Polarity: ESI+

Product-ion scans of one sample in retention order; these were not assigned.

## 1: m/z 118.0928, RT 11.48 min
Mz: [114.0424, 105.0509, 113.9623, 87.0322, 86.0992, 112.9807, 110.9591, 99.9477]
height: [999, 971, 971, 888, 694, 610, 583, 389]

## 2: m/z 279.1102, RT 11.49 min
Mz: [149.0238, 176.9841, 219.0577, 153.9540, 177.9798, 158.9724, 194.9951, 177.0040, 203.0035, 179.0059, 228.9157, 171.0437, 203.9929, 183.0373]
height: [999, 429, 426, 287, 279, 272, 238, 211, 186, 142, 140, 127, 127, 120]

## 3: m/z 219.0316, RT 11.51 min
Mz: [176.9857, 194.9935, 179.0017, 199.9991, 120.9614, 125.1009, 185.9889, 89.9756, 150.9904, 202.0567, 98.8960, 153.9562, 158.9749, 165.0382]
height: [999, 429, 248, 226, 203, 203, 203, 198, 186, 186, 181, 181, 181, 181]

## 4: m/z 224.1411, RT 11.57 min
Mz: [93.0694, 91.0536, 165.0582, 121.0635, 103.0564, 165.0795, 93.0818, 122.0321, 79.0577, 92.0591, 124.9537, 122.0650, 165.0185, 191.9822]
height: [999, 933, 872, 844, 270, 168, 135, 121, 108, 105, 102, 94, 91, 91]

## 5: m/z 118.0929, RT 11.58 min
Mz: [105.0381, 111.9887, 81.9336, 77.9388, 107.0277]
height: [999, 455, 411, 250, 132]

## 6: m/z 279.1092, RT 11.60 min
Mz: [149.0228, 176.9847, 219.0553, 201.0451, 153.9548, 158.9735, 118.9430, 176.9941, 178.9989, 180.9803, 255.9139, 177.0231, 196.0032, 179.0081]
height: [999, 751, 440, 408, 328, 290, 281, 266, 245, 231, 213, 204, 183, 168]

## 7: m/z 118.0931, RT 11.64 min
Mz: [96.0096, 113.0246, 105.0384, 113.9623, 111.9708, 114.1062, 114.8843, 106.9042, 114.0653]
height: [999, 999, 856, 856, 742, 628, 514, 343, 314]

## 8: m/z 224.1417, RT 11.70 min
Mz: [91.0533, 165.0546, 93.0708, 121.0647, 93.0632, 179.9973, 163.0375, 93.0825, 121.0787, 177.9567, 155.9876, 164.9851, 166.0565, 173.0970]
height: [999, 938, 859, 654, 312, 222, 218, 210, 210, 210, 156, 148, 148, 148]

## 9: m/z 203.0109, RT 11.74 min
Mz: [84.9603, 116.9693, 159.9704, 149.9846, 132.9863, 174.0207, 176.9917, 115.9862, 181.0162, 198.9095, 156.9854, 161.9884, 125.9568, 135.0028]
height: [999, 421, 322, 315, 223, 223, 223, 217, 217, 210, 197, 191, 184, 184]

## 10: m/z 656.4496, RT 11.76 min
Mz: [612.4228, 613.4132, 472.2669, 612.3985, 614.4106, 303.1167, 393.1992, 410.3255, 185.0977, 535.3428, 250.9886, 630.1566, 473.2798, 613.3853]
height: [999, 527, 503, 370, 334, 295, 208, 181, 177, 173, 169, 157, 142, 138]

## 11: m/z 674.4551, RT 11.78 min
Mz: [185.0971, 185.1114, 230.0912, 325.1093, 585.8456, 618.3687, 274.1767, 456.7386, 410.8329, 573.0112, 478.7573, 482.7549, 591.6921, 173.9823]
height: [999, 419, 244, 171, 171, 171, 166, 166, 161, 161, 156, 156, 156, 151]

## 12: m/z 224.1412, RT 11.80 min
Mz: [165.0556, 91.0528, 93.0703, 119.0494, 121.0671, 166.0592, 79.0527, 178.1242, 135.0454, 122.0701, 107.0515, 112.9546, 115.9730, 169.0386]
height: [999, 767, 665, 541, 488, 238, 171, 169, 150, 90, 84, 84, 84, 84]

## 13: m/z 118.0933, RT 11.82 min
Mz: [105.0373, 104.9521, 115.9665, 92.9490, 113.9656, 116.0720, 115.0533, 91.1235, 79.9586]
height: [999, 269, 269, 250, 250, 211, 202, 173, 106]

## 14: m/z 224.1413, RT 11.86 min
Mz: [165.0539, 196.9763, 91.0549, 93.0701, 209.0110, 121.0627, 171.0113, 169.0333, 195.0937, 170.0359, 153.0036, 103.0550, 173.0100, 196.9635]
height: [999, 609, 498, 491, 410, 355, 330, 274, 269, 187, 183, 175, 158, 150]

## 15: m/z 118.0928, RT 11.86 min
Mz: [105.0431, 72.9349, 91.0534, 90.0468, 112.9693, 104.9411, 107.0847]
height: [999, 894, 842, 815, 579, 526, 210]

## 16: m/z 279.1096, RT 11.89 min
Mz: [176.9865, 149.0233, 153.9567, 177.9797, 219.0567, 238.0419, 201.0496, 95.0043, 220.0588, 171.0417, 197.0126, 158.9731, 227.0218, 176.9999]
height: [999, 610, 302, 283, 278, 196, 193, 188, 185, 177, 169, 152, 152, 144]

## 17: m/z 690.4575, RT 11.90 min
Mz: [201.0936, 183.0826, 202.0992, 646.4293, 628.4266, 628.4087, 203.0891, 647.4329, 184.0900, 118.0866, 246.0898, 168.0623, 629.4189, 102.0905]
height: [999, 301, 209, 99, 81, 79, 70, 60, 59, 54, 42, 42, 41, 40]

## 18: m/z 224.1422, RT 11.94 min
Mz: [165.0561, 93.0693, 119.0494, 121.0667, 91.0525, 163.0423, 161.9940, 91.0622, 95.0587, 77.0420, 161.0138, 165.0330, 202.9826, 80.0585]
height: [999, 660, 243, 209, 174, 172, 169, 150, 137, 133, 103, 103, 91, 88]

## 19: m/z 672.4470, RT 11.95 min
Mz: [628.4119, 610.4116, 629.4178, 610.3948, 611.4083, 118.0841, 202.1022, 672.4553, 201.0922, 143.0282, 630.4144, 319.1111, 488.2753, 611.3843]
height: [999, 499, 471, 400, 347, 220, 151, 141, 118, 113, 103, 101, 91, 89]

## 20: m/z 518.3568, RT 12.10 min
Mz: [335.2583, 184.0701, 336.2622, 497.7872, 365.1227, 243.2116, 415.2318, 233.2155, 371.9672, 121.0910, 208.0829, 140.0961, 147.1180, 416.0779]
height: [999, 431, 278, 230, 209, 192, 179, 175, 171, 149, 149, 145, 145, 145]

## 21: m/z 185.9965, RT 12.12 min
Mz: [148.9631, 132.9671, 117.9564, 116.9711, 118.9676, 84.9635, 134.9622, 115.9630, 150.9554, 161.9709, 133.9697, 114.9712, 167.1037, 176.0237]
height: [999, 799, 577, 533, 414, 363, 363, 340, 318, 303, 259, 237, 222, 185]

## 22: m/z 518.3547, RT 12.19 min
Mz: [476.3215, 143.0265, 184.0726, 476.3410, 335.2551, 392.0054, 209.8864, 105.0761, 183.1024, 275.1230, 408.8124, 503.3013, 300.9570, 301.1801]
height: [999, 557, 537, 387, 380, 279, 238, 224, 224, 224, 224, 224, 217, 217]

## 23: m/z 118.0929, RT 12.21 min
Mz: [105.0376, 87.0036, 109.0229, 112.9563, 114.0473, 90.9497, 84.0926, 105.9645]
height: [999, 528, 457, 428, 314, 300, 200, 100]

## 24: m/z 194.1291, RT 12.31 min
Mz: [135.0451, 107.0487, 105.0696, 192.1404, 136.0444, 133.0635, 135.0722, 190.9675, 131.9485, 149.0180, 106.0828, 138.0723, 149.0928, 79.0563]
height: [999, 435, 240, 186, 149, 143, 122, 103, 95, 95, 86, 86, 86, 84]

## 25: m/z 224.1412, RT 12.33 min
Mz: [93.0704, 165.0561, 121.0659, 91.0542, 165.0674, 165.0702, 119.0485, 79.0545, 132.9583, 114.9537, 139.9890, 153.9563, 166.0585, 103.0534]
height: [999, 796, 643, 454, 363, 242, 191, 186, 175, 154, 151, 151, 142, 121]

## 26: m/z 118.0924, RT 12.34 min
Mz: [105.0384, 86.0993, 113.9575, 102.9621, 113.9656, 115.9384, 94.9879, 111.9854, 72.9388, 96.9404, 95.9707]
height: [999, 616, 600, 516, 483, 466, 433, 400, 333, 300, 183]

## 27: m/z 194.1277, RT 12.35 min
Mz: [135.0452, 107.0500, 136.0477, 133.0669, 105.0806, 105.0667, 103.0545, 108.0554, 147.9380, 138.0633, 89.0329, 137.0561, 184.9569, 102.0477]
height: [999, 430, 276, 210, 165, 88, 84, 77, 66, 64, 63, 55, 54, 52]

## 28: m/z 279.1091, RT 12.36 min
Mz: [219.0548, 176.9832, 203.0024, 149.0230, 148.9863, 209.0092, 236.0306, 136.9577, 179.0006, 202.0256, 178.9728, 145.9617, 242.1289, 121.0271]
height: [999, 889, 610, 356, 330, 284, 241, 237, 220, 195, 157, 148, 148, 144]

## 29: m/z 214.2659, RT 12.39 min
Mz: [191.9907, 210.9224, 131.9468, 90.9555, 130.9989, 125.0787, 186.9296, 208.9228, 140.9509, 195.0209, 150.9566, 172.9783, 92.0582, 147.9901]
height: [999, 963, 624, 606, 553, 500, 500, 500, 482, 482, 446, 446, 428, 428]

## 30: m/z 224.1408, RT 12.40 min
Mz: [165.0563, 93.0698, 91.0549, 121.0636, 121.0723, 91.0644, 149.0226, 94.0725, 119.0571, 149.0367, 155.9819, 101.9487, 129.0700, 137.9644]
height: [999, 841, 617, 192, 144, 133, 121, 105, 101, 87, 76, 73, 73, 71]

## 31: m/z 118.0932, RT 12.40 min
Mz: [113.9640, 85.0570, 84.9370, 87.0022]
height: [999, 911, 793, 735]

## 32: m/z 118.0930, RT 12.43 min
Mz: [105.0400, 75.9261, 108.0405, 105.9582, 114.0424, 74.9462, 114.9680, 111.9838, 108.0755]
height: [999, 918, 918, 837, 729, 702, 702, 567, 270]

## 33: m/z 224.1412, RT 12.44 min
Mz: [149.0230, 91.0545, 165.0562, 93.0732, 121.0645, 107.0491, 94.0728, 121.0557, 136.0482, 121.0321, 202.9019, 166.0546, 103.0538, 165.0933]
height: [999, 598, 573, 497, 436, 179, 137, 132, 122, 108, 100, 88, 86, 86]

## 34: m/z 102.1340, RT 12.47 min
Mz: [81.6041, 102.1358, 86.9436, 98.3745, 78.3732, 94.8880]
height: [999, 957, 749, 500, 416, 333]

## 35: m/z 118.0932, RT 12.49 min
Mz: [105.0394, 113.9639, 114.0506, 77.9347, 106.0229, 110.0194, 109.9520, 87.9069, 115.9945, 80.9596, 72.0954]
height: [999, 966, 606, 524, 524, 426, 328, 311, 197, 164, 131]

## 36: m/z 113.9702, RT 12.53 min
Mz: [107.0149, 107.0246, 110.0178, 104.9537, 104.9694, 108.0119, 90.9468, 107.8465, 82.9036, 98.1120]
height: [999, 726, 599, 509, 490, 454, 436, 164, 145, 145]

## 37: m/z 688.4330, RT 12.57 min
Mz: [201.0920, 626.4102, 626.3922, 648.2110, 184.0856, 642.7698, 449.7383, 522.0875, 686.2229, 201.1134, 345.7361, 620.7960, 366.8477, 490.7526]
height: [999, 310, 238, 131, 121, 118, 114, 114, 114, 111, 111, 111, 108, 108]

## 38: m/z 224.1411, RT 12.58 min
Mz: [165.0549, 91.0552, 121.0693, 94.0760, 200.9737, 177.9556, 93.0700, 166.0552, 163.0531, 92.0602, 121.0607, 135.0420, 155.9686, 132.9684]
height: [999, 690, 345, 180, 174, 169, 151, 142, 129, 117, 117, 115, 108, 104]

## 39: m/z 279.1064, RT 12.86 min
Mz: [219.0602, 149.0237, 148.9875, 149.0124, 176.9857, 136.9558, 201.0554, 138.9672, 108.9574, 128.0598, 258.0613, 164.9852, 216.9825, 219.0937]
height: [999, 609, 252, 243, 233, 228, 214, 176, 166, 162, 162, 157, 157, 157]

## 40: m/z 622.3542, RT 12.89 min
Mz: [493.2788, 125.1369, 191.1098, 233.0542, 219.2048, 315.2337, 140.0656, 282.2735, 189.9999, 590.7692, 362.8069, 105.0729, 466.9006, 83.0473]
height: [999, 940, 837, 808, 719, 719, 661, 558, 529, 529, 514, 500, 500, 485]

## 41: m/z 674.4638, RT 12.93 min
Mz: [246.0904, 202.1001, 201.0954, 594.4081, 638.3999, 184.0900, 630.4254, 612.4161, 118.0859, 638.4230, 576.4008, 631.4407, 612.4092, 143.0252]
height: [999, 841, 830, 382, 374, 353, 267, 230, 210, 198, 190, 189, 178, 160]

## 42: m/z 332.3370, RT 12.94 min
Mz: [285.8805, 314.3040, 286.8840, 249.9227, 268.8670, 123.1158, 248.9025, 284.8816, 167.8896, 296.2907, 192.9102, 201.1591, 297.3087, 192.1838]
height: [999, 924, 786, 638, 584, 574, 521, 500, 478, 436, 425, 404, 404, 372]

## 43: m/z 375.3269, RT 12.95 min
Mz: [249.1656, 195.1180, 225.8866, 183.1209, 281.9932, 250.1708, 290.8743, 235.1494, 230.8857, 220.1208, 251.1776, 283.9890, 310.9579, 161.9593]
height: [999, 868, 666, 654, 654, 630, 618, 583, 571, 559, 559, 559, 511, 452]

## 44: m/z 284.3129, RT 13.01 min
Mz: [251.9105, 116.9724, 261.8947, 233.9048, 256.8855, 262.8914, 231.8963, 236.8767, 279.9007, 238.8866, 238.8787, 236.8876, 244.9622, 280.8940]
height: [999, 620, 548, 524, 508, 483, 427, 427, 427, 395, 354, 338, 338, 330]

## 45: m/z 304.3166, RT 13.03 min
Mz: [91.0549, 212.2403, 113.0580, 212.2540, 284.2987, 285.3041, 212.2304, 250.9111, 299.9170, 213.2453, 285.2028, 151.9841, 297.8923, 95.0894]
height: [999, 329, 273, 150, 128, 112, 104, 104, 104, 96, 94, 85, 85, 83]

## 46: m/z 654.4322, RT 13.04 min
Mz: [610.4076, 611.4106, 592.3934, 533.3175, 118.0852, 612.4124, 551.3307, 593.4025, 143.0302, 191.1067, 173.0986, 610.5095, 171.0799, 610.4774]
height: [999, 755, 681, 193, 191, 169, 150, 150, 136, 136, 126, 107, 99, 86]

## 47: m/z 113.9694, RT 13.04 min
Mz: [99.0094, 99.0125, 99.0067, 104.9553, 89.0040, 108.0199, 108.0071, 95.9617, 96.9434, 106.9517, 94.9372, 92.9460]
height: [999, 662, 558, 349, 337, 302, 279, 244, 244, 209, 186, 174]

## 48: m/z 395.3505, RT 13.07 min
Mz: [230.8867, 347.8559, 115.0920, 351.8395, 234.8983, 338.8793, 133.0993, 347.9003, 306.9023, 349.9003, 316.6853, 201.8770, 378.3034, 216.8968]
height: [999, 763, 749, 723, 697, 697, 684, 644, 578, 539, 526, 513, 500, 460]

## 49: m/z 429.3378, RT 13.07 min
Mz: [383.3064, 193.9218, 293.1697, 383.3340, 427.3134, 314.2409, 314.0808, 306.8333, 139.1519, 200.8791, 319.1172, 326.2490, 389.8331, 91.0636]
height: [999, 878, 771, 666, 650, 635, 621, 590, 575, 575, 575, 575, 575, 545]

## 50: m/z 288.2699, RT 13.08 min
Mz: [106.0874, 227.2009, 88.0717, 228.1991, 270.2447, 235.8897, 280.8992, 176.9344, 264.8882, 191.1178, 142.0197, 184.1750, 76.9325, 149.9820]
height: [999, 477, 387, 301, 256, 246, 216, 211, 196, 186, 176, 176, 171, 171]

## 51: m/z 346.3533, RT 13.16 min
Mz: [328.3211, 310.3112, 329.3246, 311.3156, 298.3139, 292.3029, 280.3002, 310.3580, 328.3738, 281.3064, 293.2865]
height: [999, 874, 159, 155, 128, 90, 72, 70, 52, 49, 43]

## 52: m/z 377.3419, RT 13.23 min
Mz: [159.1168, 157.1033, 142.0798, 171.1146, 191.1750, 354.8701, 306.9782, 143.0861, 225.8808, 293.8145, 311.8683, 155.9896, 195.1193, 159.0946]
height: [999, 907, 716, 624, 533, 466, 458, 441, 366, 341, 316, 308, 308, 300]

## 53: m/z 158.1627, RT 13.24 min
Mz: [148.9625, 116.9684, 74.9369, 131.9732, 118.9795, 98.9874, 102.9481, 135.9740, 147.9902, 103.0942, 117.9565, 119.9517, 116.9825, 154.9474]
height: [999, 433, 318, 283, 265, 248, 221, 212, 195, 186, 186, 177, 168, 168]

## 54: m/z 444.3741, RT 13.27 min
Mz: [375.8734, 312.8153, 118.0862, 359.8638, 84.0814, 321.8522, 395.8521, 252.9911, 403.7891, 147.0716, 203.8756, 220.9512, 239.1416, 328.8213]
height: [999, 859, 841, 754, 701, 631, 631, 596, 596, 578, 578, 578, 561, 561]

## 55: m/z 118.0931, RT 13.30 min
Mz: [96.0337, 94.9417, 74.9369, 83.9117]
height: [999, 949, 550, 400]

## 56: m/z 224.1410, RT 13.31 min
Mz: [165.0564, 91.0547, 121.0649, 166.0624, 155.9758, 93.0715, 95.0491, 116.9720, 148.9644, 163.0384, 159.9473, 119.0480, 125.9877, 123.9752]
height: [999, 663, 289, 289, 282, 204, 190, 158, 134, 87, 80, 78, 73, 70]

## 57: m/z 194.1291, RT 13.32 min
Mz: [135.0446, 107.0518, 105.0717, 133.0649, 89.0382, 149.0517, 192.1320, 169.9531, 192.1427, 134.0672, 150.9980, 136.0776, 97.9347, 135.0687]
height: [999, 466, 349, 334, 161, 119, 117, 108, 104, 97, 75, 73, 71, 71]

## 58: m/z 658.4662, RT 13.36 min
Mz: [246.0919, 202.1016, 184.0933, 201.0939, 247.0911, 614.4424, 246.1209, 203.1083, 143.0276, 377.3106, 615.4400, 201.1091, 377.3263, 118.0871]
height: [999, 722, 204, 189, 157, 149, 125, 91, 63, 58, 58, 55, 54, 53]

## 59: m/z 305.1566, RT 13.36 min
Mz: [193.0136, 211.0245, 165.0191, 194.0170, 109.0292, 81.0342, 193.0422, 137.0238]
height: [999, 315, 194, 156, 88, 64, 64, 62]

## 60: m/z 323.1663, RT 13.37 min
Mz: [193.0139, 305.1393, 165.0185, 211.0231, 137.0237, 109.0284, 306.1428, 194.0166, 193.0397]
height: [999, 617, 229, 188, 149, 135, 90, 76, 58]

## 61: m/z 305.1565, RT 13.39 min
Mz: [193.0137, 211.0243, 165.0170, 109.0278, 194.0157, 137.0215, 234.0412, 212.0266]
height: [999, 177, 134, 123, 98, 70, 48, 42]

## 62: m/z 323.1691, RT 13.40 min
Mz: [193.0129, 305.1382, 165.0191, 211.0255, 109.0286, 137.0243, 306.1408, 194.0191, 323.1675]
height: [999, 629, 355, 180, 169, 143, 106, 88, 44]

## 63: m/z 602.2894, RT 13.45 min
Mz: [268.0067, 584.2468, 585.2525, 86.0965, 283.9967, 281.9879, 226.9431, 269.0046, 149.0255, 337.2075, 102.0879, 242.9371, 286.0158, 534.1538]
height: [999, 709, 498, 427, 405, 305, 293, 215, 186, 182, 178, 171, 163, 156]

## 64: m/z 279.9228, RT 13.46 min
Mz: [149.0235, 219.0548, 173.0497, 117.0654, 201.0462, 235.9129, 172.0474, 96.9404, 253.9009, 258.0244, 149.0405, 153.9505, 149.0536, 259.9238]
height: [999, 585, 561, 221, 201, 201, 188, 168, 151, 147, 143, 143, 139, 139]

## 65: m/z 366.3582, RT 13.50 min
Mz: [307.2628, 308.2661, 95.0861, 286.8669, 214.9490, 81.0690, 350.8167, 117.9581, 366.3623, 300.9731, 251.9112]
height: [999, 287, 99, 67, 58, 55, 53, 49, 49, 42, 41]

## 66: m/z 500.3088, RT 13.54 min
Mz: [457.2372, 500.3153, 458.2368, 439.2158, 337.2755, 394.1145, 413.1262, 363.0140, 158.9614, 275.9413, 395.7972, 117.0687, 348.9201, 306.9138]
height: [999, 413, 402, 362, 350, 270, 264, 224, 207, 201, 201, 195, 195, 190]

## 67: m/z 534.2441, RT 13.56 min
Mz: [473.1586, 286.8791, 475.1663, 118.0902, 476.1003, 474.1556, 430.8218, 226.9540, 217.8651, 243.9283, 295.8693, 321.9566, 430.3913, 509.4677]
height: [999, 253, 245, 229, 201, 197, 160, 144, 140, 140, 140, 140, 140, 140]

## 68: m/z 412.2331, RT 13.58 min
Mz: [184.0710, 104.1068, 394.2030, 125.0000, 184.0887, 104.1245, 229.1424, 240.0242, 351.8408, 184.1013, 361.8207, 349.1060, 109.0261, 320.2202]
height: [999, 706, 373, 302, 226, 181, 167, 161, 147, 135, 124, 110, 107, 104]

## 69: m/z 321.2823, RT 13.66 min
Mz: [193.0133, 165.0186, 192.9943, 226.8967, 202.8879, 137.0275, 191.8614, 104.9600, 181.0225, 266.9152, 107.0705, 256.8970, 305.1461, 248.0314]
height: [999, 389, 240, 211, 202, 173, 163, 159, 159, 159, 154, 154, 154, 149]

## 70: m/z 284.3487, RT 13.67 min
Mz: [233.9026, 251.9075, 238.8804, 261.8959, 279.9068, 116.9726, 256.8893, 228.8905, 222.9430, 148.9617, 236.8873, 243.8832, 244.9634, 231.9018]
height: [999, 596, 558, 389, 350, 348, 315, 303, 203, 188, 176, 176, 153, 150]

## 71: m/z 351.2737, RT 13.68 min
Mz: [103.0739, 286.8818, 225.8891, 347.8965, 288.8767, 246.8945, 341.8023, 220.8863, 237.8957, 135.1025, 271.9356, 121.9720, 135.1203, 252.9010]
height: [999, 565, 439, 244, 210, 200, 200, 190, 171, 166, 166, 161, 161, 161]

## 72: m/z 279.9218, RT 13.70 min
Mz: [149.0208, 219.0559, 201.0460, 149.0369, 173.0496, 121.0305, 259.8954, 153.0755, 177.9790, 202.0481, 229.9913, 219.0779, 197.0099, 236.0340]
height: [999, 512, 449, 415, 343, 251, 241, 232, 227, 227, 183, 179, 174, 174]

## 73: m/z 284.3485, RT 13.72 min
Mz: [251.9080, 256.8893, 261.8955, 238.8789, 233.8987, 279.9044, 228.8956, 210.8860, 263.8900, 244.9046, 148.9613, 243.8881, 233.9193, 118.9612]
height: [999, 937, 812, 611, 586, 575, 469, 307, 300, 234, 220, 220, 190, 179]

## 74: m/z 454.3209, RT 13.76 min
Mz: [313.2739, 314.2775, 269.1735, 436.2804, 216.0677, 393.2392, 313.3279, 282.2748, 282.2865, 392.7859, 155.0112]
height: [999, 263, 108, 93, 81, 76, 65, 52, 50, 48, 45]

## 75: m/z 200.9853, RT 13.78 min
Mz: [133.9745, 148.9614, 132.9558, 177.9777, 131.9774, 132.9695, 177.9585, 115.9632, 133.9874, 84.9607, 116.9726, 120.9799, 132.9775, 162.9661]
height: [999, 884, 563, 321, 291, 254, 236, 230, 230, 224, 200, 194, 194, 194]

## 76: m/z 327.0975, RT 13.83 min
Mz: [279.9030, 152.0612, 261.8926, 251.0445, 228.8904, 169.0656, 233.0354, 228.9022, 168.0555, 281.9025, 256.8907, 280.8518, 251.9108, 262.8774]
height: [999, 836, 826, 644, 591, 543, 543, 524, 504, 442, 389, 389, 375, 351]

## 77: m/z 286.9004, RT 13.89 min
Mz: [253.9077, 251.9132, 285.3387, 240.8758, 228.8930, 284.3333, 235.8977, 263.8842, 261.9005, 281.9040, 229.8963, 279.9076, 234.8963, 233.9136]
height: [999, 642, 548, 496, 477, 405, 392, 357, 344, 337, 285, 269, 243, 230]

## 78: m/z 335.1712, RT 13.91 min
Mz: [288.8808, 286.8881, 220.8861, 290.8758, 272.8662, 169.8844, 199.8792, 221.8812, 217.8977, 202.8779, 236.8697, 258.8630, 236.8802, 251.9091]
height: [999, 860, 364, 361, 298, 208, 205, 205, 201, 177, 166, 166, 149, 142]

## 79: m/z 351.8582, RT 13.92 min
Mz: [286.8854, 253.9058, 286.9097, 103.0853, 251.9000, 327.9463, 194.9889, 309.9060, 230.8836, 133.0923, 175.1312, 272.9008, 332.1665, 342.9835]
height: [999, 225, 210, 203, 184, 173, 131, 128, 120, 116, 116, 116, 116, 116]

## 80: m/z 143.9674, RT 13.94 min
Mz: [116.9718, 121.9660, 118.9628, 75.9488, 85.9644, 127.0295, 127.0191, 84.9610, 103.9431, 125.9878, 138.9516, 126.9674, 135.9794, 93.0140]
height: [999, 614, 410, 205, 205, 205, 199, 192, 149, 136, 130, 112, 112, 93]

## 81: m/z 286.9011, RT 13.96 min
Mz: [251.9081, 285.3366, 261.8937, 253.9084, 279.8975, 256.8915, 253.9038, 238.8775, 279.9128, 233.9019, 271.2240, 230.8918, 228.8932, 239.8775]
height: [999, 725, 631, 537, 533, 486, 482, 466, 376, 372, 364, 349, 333, 321]

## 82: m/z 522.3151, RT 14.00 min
Mz: [337.2746, 263.2374, 338.2771, 417.2422, 88.0391, 106.0501, 350.2724, 504.2756, 260.0545, 155.0111, 98.9845, 173.0213, 245.2268, 95.0850]
height: [999, 211, 195, 153, 149, 139, 119, 117, 99, 91, 74, 62, 52, 45]

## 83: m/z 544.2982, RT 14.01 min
Mz: [457.2386, 337.2746, 439.2223, 207.9968, 195.0078, 97.1009, 414.7512, 418.7538, 325.8020, 503.8203, 337.3199, 338.2823, 315.8224, 149.1302]
height: [999, 388, 371, 350, 245, 211, 202, 198, 194, 185, 169, 164, 152, 148]

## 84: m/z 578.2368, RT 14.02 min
Mz: [473.1655, 475.1530, 474.1754, 471.1609, 228.9392, 476.1608, 335.0126, 193.0504, 191.0381, 247.9664, 171.0083, 171.0365, 377.0468, 230.9448]
height: [999, 327, 232, 101, 95, 77, 61, 54, 53, 44, 44, 44, 44, 43]

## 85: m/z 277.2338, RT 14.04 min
Mz: [149.0229, 219.0584, 251.9158, 128.0658, 183.0322, 229.9050, 239.8863, 271.8733, 253.9041, 262.2242, 253.9130, 91.0545, 228.8876, 118.0862]
height: [999, 942, 265, 188, 188, 181, 168, 164, 148, 141, 134, 127, 117, 114]

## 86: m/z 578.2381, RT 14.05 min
Mz: [473.1586, 475.1521, 228.9405, 473.2032, 474.1623, 306.9872, 476.1529, 178.1239, 474.1386, 474.1445, 323.0089, 250.1746, 207.0662, 321.0096]
height: [999, 377, 310, 279, 238, 190, 190, 164, 164, 159, 122, 116, 105, 102]

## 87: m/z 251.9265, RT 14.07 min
Mz: [115.9642, 133.9717, 133.9762, 209.8963, 247.9653, 217.1088, 149.0984, 91.0505, 121.0288, 204.9328, 92.9490, 199.0024, 193.0741, 107.0895]
height: [999, 940, 730, 403, 353, 302, 285, 277, 277, 277, 269, 269, 260, 252]

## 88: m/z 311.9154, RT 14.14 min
Mz: [279.2213, 103.0554, 219.8808, 266.8788, 233.9084, 249.0354, 249.8913, 295.1956, 108.9574, 214.0207, 239.9970, 235.9000, 172.9421, 256.8651]
height: [999, 863, 848, 681, 560, 560, 515, 485, 470, 470, 470, 454, 439, 439]

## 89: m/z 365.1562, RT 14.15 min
Mz: [218.8765, 155.0763, 348.8313, 363.1715, 226.1652, 279.0755, 176.1253, 305.8421, 79.0550, 196.9949, 248.0242, 262.9138, 273.8753, 167.1077]
height: [999, 901, 754, 623, 573, 573, 557, 557, 524, 524, 524, 508, 508, 492]

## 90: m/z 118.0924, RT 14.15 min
Mz: [113.0491, 76.9594]
height: [999, 861]

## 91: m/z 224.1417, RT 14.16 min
Mz: [165.0546, 91.0538, 93.0679, 121.0664, 116.9732, 114.9558, 148.9673, 161.9690, 132.9687, 187.9637, 155.9766, 148.9798, 156.9739, 171.9764]
height: [999, 557, 335, 291, 284, 256, 250, 217, 199, 153, 151, 138, 138, 138]
